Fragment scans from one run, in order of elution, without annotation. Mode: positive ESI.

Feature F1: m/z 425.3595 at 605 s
425.3601[1000]
423.2158[84]
352.0804[116]
344.2096[93]
323.3508[91]
322.3471[80]
317.1396[97]
297.2680[106]
258.9925[84]
254.2762[108]
215.1389[121]
201.8534[149]
190.0257[147]
188.1151[138]
184.8887[166]
176.1196[121]
162.9778[121]
162.0503[151]
149.0273[114]
140.9802[91]
134.9863[116]
132.9890[125]

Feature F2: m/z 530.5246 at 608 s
530.5251[1000]
509.5448[99]
485.2597[118]
470.3944[93]
358.2154[95]
300.8145[110]
299.1205[97]
285.8118[91]
282.2772[104]
262.0473[119]
198.9933[108]
193.1563[97]
190.1099[116]
180.1171[114]
176.0662[93]
159.0999[127]
155.0712[90]
148.0842[88]
135.1151[112]
135.0072[91]
106.9611[91]
104.0008[142]

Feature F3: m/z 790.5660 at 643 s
790.5676[190]
787.6078[107]
733.5147[145]
732.5028[105]
731.5006[281]
608.5263[126]
607.5019[103]
602.5462[107]
591.6943[105]
448.9963[103]
337.1020[123]
313.0421[122]
279.2034[117]
216.9170[199]
205.1140[102]
185.0783[115]
184.0724[1000]
175.1313[108]
124.0854[115]
113.1292[99]
109.1040[131]
86.1069[122]

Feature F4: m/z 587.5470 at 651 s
587.5477[1000]
471.3321[84]
459.3211[57]
429.0262[71]
427.8576[69]
393.1192[58]
336.9201[88]
304.0930[62]
274.1020[67]
256.9298[79]
218.2054[60]
216.9180[78]
200.9703[98]
189.0349[88]
184.8844[70]
174.0573[56]
162.9995[75]
162.0502[56]
158.9701[69]
154.0930[79]
124.0989[61]
80.9461[58]

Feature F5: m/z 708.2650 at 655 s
708.2674[183]
688.2671[96]
685.2496[107]
671.2228[171]
670.2390[214]
669.2374[518]
668.2434[451]
667.2394[1000]
653.2050[67]
652.3697[62]
651.1998[64]
453.7625[67]
433.1136[82]
385.0858[62]
363.8343[67]
361.0866[76]
333.0615[105]
279.1250[62]
226.9487[100]
223.0871[64]
216.9862[77]
184.8877[88]

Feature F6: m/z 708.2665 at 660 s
708.2676[384]
669.2356[422]
668.2402[581]
667.7227[86]
667.2402[1000]
540.1777[98]
534.9648[89]
433.8510[95]
404.8264[98]
346.9679[84]
323.0019[90]
302.9825[90]
283.2689[86]
282.1725[87]
279.1965[99]
258.9456[84]
256.8227[99]
237.1505[111]
200.1210[101]
190.0235[86]
175.1394[84]
151.0050[90]

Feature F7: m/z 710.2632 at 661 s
687.2408[96]
686.2557[81]
685.2527[149]
671.2081[158]
670.2391[209]
669.2343[814]
668.2404[609]
667.2404[1000]
653.2301[92]
611.1697[82]
608.3904[82]
471.3428[81]
451.0992[82]
433.1301[85]
428.9622[82]
309.0962[88]
302.0179[81]
288.1681[98]
205.1039[78]
191.1819[87]
172.1149[90]
156.8027[78]

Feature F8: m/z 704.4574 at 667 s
704.4598[1000]
702.6667[151]
702.0239[156]
701.5425[144]
690.8289[144]
685.2364[259]
667.2395[623]
613.5472[233]
611.7778[144]
565.2587[144]
561.5311[211]
522.4993[153]
451.9690[153]
366.2577[161]
351.2613[144]
337.2863[141]
264.2666[168]
233.0234[158]
226.9528[158]
147.0145[158]
133.0903[144]
111.0421[153]

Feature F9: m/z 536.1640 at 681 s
534.5549[98]
416.0301[110]
415.0331[159]
359.0271[105]
344.9763[180]
301.0567[268]
300.0592[454]
299.3008[161]
299.1015[196]
299.0613[1000]
283.2814[129]
282.2787[488]
281.0471[186]
280.2627[140]
262.2518[432]
250.2570[210]
240.1023[117]
239.0955[121]
225.0441[117]
167.0532[301]
149.0434[277]
133.0875[97]

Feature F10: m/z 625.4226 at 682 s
622.0108[113]
608.3856[127]
607.3905[329]
558.4930[226]
552.3328[169]
551.3257[248]
536.5618[110]
496.2674[264]
495.2652[1000]
439.2046[171]
385.0417[101]
320.7856[116]
317.0120[102]
266.8553[102]
226.9512[115]
216.9189[126]
196.8629[144]
195.0707[101]
186.9933[104]
163.0031[102]
155.1832[118]
147.0162[99]

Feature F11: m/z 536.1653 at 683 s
518.4980[372]
504.1080[263]
503.0913[257]
417.0314[212]
415.0359[425]
359.0341[312]
301.0601[285]
299.3072[429]
299.0622[988]
282.2762[240]
281.2929[268]
281.0558[384]
280.2677[335]
263.2581[340]
262.2517[1000]
250.2518[210]
233.0221[227]
226.9498[217]
216.9258[346]
167.0896[244]
167.0541[316]
149.0448[238]

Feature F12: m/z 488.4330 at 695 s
431.3799[237]
430.6870[154]
430.3818[1000]
352.9833[150]
349.0057[157]
287.0507[177]
284.8105[263]
268.0730[150]
221.1103[159]
218.9202[279]
217.0762[159]
216.9204[479]
190.9446[145]
176.0667[221]
165.0936[247]
164.0803[161]
162.9980[175]
158.9645[145]
147.0133[173]
135.0012[138]
104.0072[159]
80.9496[143]

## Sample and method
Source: Homo sapiens
Acquired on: maXis
Method: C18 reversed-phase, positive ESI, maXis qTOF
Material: sputum
Data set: Cross Sectional CF Sputum Samples
Keywords: cystic fibrosis, sputum
